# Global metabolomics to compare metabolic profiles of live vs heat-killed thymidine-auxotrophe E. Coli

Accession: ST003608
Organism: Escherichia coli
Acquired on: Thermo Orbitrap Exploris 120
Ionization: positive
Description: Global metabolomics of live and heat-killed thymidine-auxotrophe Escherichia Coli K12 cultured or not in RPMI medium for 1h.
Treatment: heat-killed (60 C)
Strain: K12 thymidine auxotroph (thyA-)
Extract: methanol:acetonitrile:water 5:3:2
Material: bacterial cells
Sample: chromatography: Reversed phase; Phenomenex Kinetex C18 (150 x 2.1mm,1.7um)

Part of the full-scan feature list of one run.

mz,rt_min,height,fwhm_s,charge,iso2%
159.962,4.03,1.8e5,12,-,-
131.035,4.03,1.4e5,2,-,-
174.957,4.03,7.9e4,6,-,-
94.547,4.03,7.6e4,2,-,-
185.984,4.03,7.0e4,2,-,-
76.039,4.03,6.2e4,14,-,-
373.887,4.03,4.9e4,2,-,-
173.960,4.03,4.9e4,2,-,-
177.973,4.03,4.7e4,4,-,-
167.986,4.03,4.3e4,1,-,-
190.004,4.03,9.2e4,21,-,-
82.022,4.03,8.5e4,13,-,-
247.468,4.03,7.1e4,7,-,-
235.960,4.03,4.9e4,5,-,-
102.553,4.03,4.7e4,4,-,-
91.009,4.04,1.1e5,6,-,-
111.541,4.04,8.1e4,4,-,-
237.221,4.04,4.9e4,4,-,-
125.536,4.04,4.4e4,4,-,-
245.993,4.04,4.2e4,5,-,-
170.985,4.04,3.9e4,3,-,-
159.006,4.04,3.9e4,8,-,-
72.937,4.04,3.8e4,3,-,-
99.015,4.04,4.5e4,4,-,-
91.505,4.05,4.1e5,8,-,-
88.076,4.05,6.3e4,2,-,-
145.930,4.05,5.4e4,5,-,-
193.930,4.05,4.0e4,11,-,-
243.038,4.05,4.0e4,4,-,-
162.998,4.05,1.4e5,14,-,-
254.949,4.05,9.7e4,5,-,-
96.011,4.05,5.9e4,4,-,-
165.994,4.05,3.4e4,4,-,-
96.961,4.06,9.5e4,8,-,-
182.990,4.06,9.2e4,4,-,-
185.985,4.06,6.2e4,2,-,-
114.558,4.06,4.5e4,3,-,-
158.966,4.06,4.4e4,6,-,-
137.964,4.06,4.0e4,4,-,-
226.954,4.06,3.8e4,2,-,-
167.070,4.06,3.7e4,11,-,-
169.977,4.06,9.1e5,3,-,-
119.029,4.06,1.3e5,6,-,-
69.495,4.06,6.1e4,2,-,-
288.919,4.06,4.5e4,10,-,-
163.491,4.06,4.4e4,4,-,-
77.001,4.06,7.9e4,4,-,-
318.908,4.06,5.5e4,8,-,-
184.986,4.07,8.9e5,1,-,-
126.956,4.07,6.1e4,3,-,-
432.026,4.07,3.4e4,4,-,-
82.537,4.07,6.4e5,14,-,-
141.114,4.07,4.1e5,11,-,-
175.480,4.07,5.6e4,2,-,-
109.516,4.07,5.5e4,2,-,-
172.991,4.07,5.4e4,3,-,-
120.025,4.07,5.4e4,2,-,-
173.957,4.07,4.2e4,4,-,-
171.034,4.07,4.0e4,4,-,-
183.988,4.08,3.8e5,7,-,-
119.528,4.08,1.0e5,3,-,-
331.916,4.08,4.1e4,1,-,-
128.019,4.08,3.4e4,2,-,-
185.985,4.08,6.8e4,2,-,-
175.977,4.08,4.5e4,9,-,-
278.897,4.08,4.2e4,14,-,-
201.991,4.08,4.0e4,5,-,-
140.041,4.08,3.5e4,3,-,-
90.507,4.09,9.7e5,3,-,-
115.964,4.09,5.0e5,5,-,-
115.527,4.09,5.2e4,2,-,-
100.014,4.09,1.6e5,13,-,-
143.959,4.09,9.4e4,1,-,-
128.971,4.09,4.5e4,11,-,-
426.798,4.09,4.4e4,5,-,-
332.887,4.09,3.5e4,4,-,-
123.049,4.10,3.9e4,3,-,-
112.967,4.10,3.9e4,7,-,-
214.040,4.10,3.5e4,11,-,-
148.977,4.10,4.0e5,22,-,-
120.025,4.10,7.2e4,2,-,-
182.980,4.10,4.8e4,4,-,-
160.966,4.10,4.3e4,8,-,-
224.076,4.10,3.8e4,2,-,-
139.982,4.10,6.0e4,3,-,-
256.235,4.10,3.8e4,3,-,-
234.957,4.11,6.4e4,11,-,-
69.495,4.11,4.5e4,2,-,-
131.035,4.11,4.3e4,2,-,-
163.984,4.11,3.5e4,1,-,-
94.547,4.12,5.1e4,5,-,-
160.972,4.12,3.8e4,6,-,-
163.491,4.12,3.4e4,2,-,-
181.996,4.13,1.1e5,5,-,-
83.039,4.13,4.8e4,4,-,-
185.985,4.13,7.0e4,4,-,-
143.959,4.13,6.9e4,8,-,-
226.954,4.13,3.6e4,3,-,-
308.858,4.13,3.4e4,9,-,-
120.026,4.14,4.9e4,6,-,-
118.528,4.14,7.4e5,2,-,-
156.991,4.14,3.9e5,1,-,-
94.546,4.14,7.7e4,8,-,-
249.957,4.14,5.3e4,8,-,-
280.097,4.14,4.8e4,10,-,-
101.012,4.15,6.1e4,2,-,-
99.015,4.15,3.5e4,2,-,-
201.008,4.15,9.5e5,14,-,-
91.028,4.15,1.2e5,6,-,-
154.986,4.15,4.0e4,2,-,-
131.035,4.15,3.5e4,5,-,-
170.985,4.15,3.4e4,8,-,-
90.507,4.16,7.0e5,2,-,-
172.996,4.16,4.0e4,9,-,-
115.964,4.16,3.6e5,2,-,-
158.966,4.16,4.3e4,5,-,-
100.033,4.16,4.1e4,2,-,-
114.558,4.16,3.9e4,2,-,-
189.008,4.17,4.0e4,9,-,-
290.913,4.17,3.6e4,9,-,-
119.528,4.17,8.4e4,5,-,-
120.037,4.17,3.5e4,2,-,-
119.030,4.18,7.9e4,3,-,-
68.993,4.19,4.5e5,2,-,-
111.522,4.19,3.8e5,1,-,-
98.510,4.20,1.5e5,2,-,-
202.012,4.20,5.0e4,9,-,-
91.505,4.21,2.0e5,2,-,-
101.012,4.21,5.0e4,2,-,-
387.180,4.21,3.4e4,12,-,-
100.510,4.21,8.7e5,10,-,-
111.522,4.21,4.2e5,1,-,-
119.029,4.21,6.9e4,4,-,-
68.993,4.22,4.6e5,1,-,-
111.522,4.23,3.7e5,10,-,-
156.991,4.23,2.7e5,2,-,-
98.510,4.23,1.6e5,2,-,-
165.994,4.23,3.5e4,12,-,-
119.536,4.24,3.7e5,21,-,-
185.985,4.24,5.5e4,6,-,-
160.972,4.24,3.5e4,8,-,-
184.986,4.24,4.6e5,12,-,-
172.956,4.24,4.1e5,1,-,-
94.045,4.24,5.4e5,16,-,-
98.016,4.25,5.2e4,4,-,-
74.032,4.26,3.5e4,2,-,-
78.999,4.27,4.3e4,3,-,-
120.037,4.27,3.5e4,2,-,-
131.974,4.28,6.0e5,5,1,-
148.977,4.28,2.9e5,3,-,-
156.991,4.28,2.0e5,3,-,-
82.022,4.28,5.3e4,10,-,-
120.037,4.28,3.8e4,2,-,-
90.507,4.29,4.6e5,3,-,-
68.993,4.30,3.2e5,2,-,-
181.996,4.30,4.9e4,2,-,-
82.537,4.30,6.9e5,13,-,-
101.012,4.31,6.9e4,8,-,-
98.016,4.31,4.6e4,3,-,-
119.029,4.32,7.0e4,6,-,-
102.553,4.32,4.2e4,17,-,-
185.985,4.32,4.0e4,5,-,-
100.014,4.32,8.8e4,2,-,-
97.515,4.33,7.6e5,2,-,-
77.999,4.33,4.3e5,3,-,-
90.507,4.33,3.7e5,3,-,-
176.972,4.33,6.7e5,9,-,-
156.991,4.34,1.5e5,5,-,-
185.985,4.34,6.2e4,2,-,-
98.016,4.34,3.4e4,1,-,-
68.994,4.34,2.8e5,4,-,-
202.078,4.36,9.5e5,3,-,-
115.964,4.36,1.8e5,7,-,-
98.508,4.36,4.2e4,3,-,-
128.951,4.36,2.1e5,22,-,-
73.532,4.36,1.4e5,7,-,-
181.996,4.37,6.2e4,1,-,-
88.509,4.37,4.2e5,3,-,-
185.985,4.38,3.8e4,2,-,-
77.999,4.38,3.5e5,2,-,-
82.537,4.40,5.8e5,2,-,-
101.012,4.40,4.5e4,3,-,-
120.037,4.40,3.5e4,4,-,-
202.078,4.41,9.0e5,8,-,-
79.018,4.41,1.9e5,9,-,-
185.985,4.41,3.7e4,6,-,-
68.993,4.41,2.5e5,5,-,-
91.505,4.42,1.3e5,7,-,-
181.996,4.42,6.8e4,3,-,-
77.999,4.43,2.9e5,2,-,-
156.991,4.43,1.2e5,11,-,-
181.996,4.44,4.9e4,2,-,-
70.013,4.45,2.0e5,13,-,-
100.510,4.45,5.7e5,1,-,-
184.986,4.46,2.8e5,2,-,-
112.520,4.46,6.9e4,3,-,-
176.972,4.46,5.8e5,17,-,-
119.029,4.46,3.9e4,4,-,-
90.507,4.47,4.0e5,2,-,-
73.532,4.47,1.3e5,31,-,-
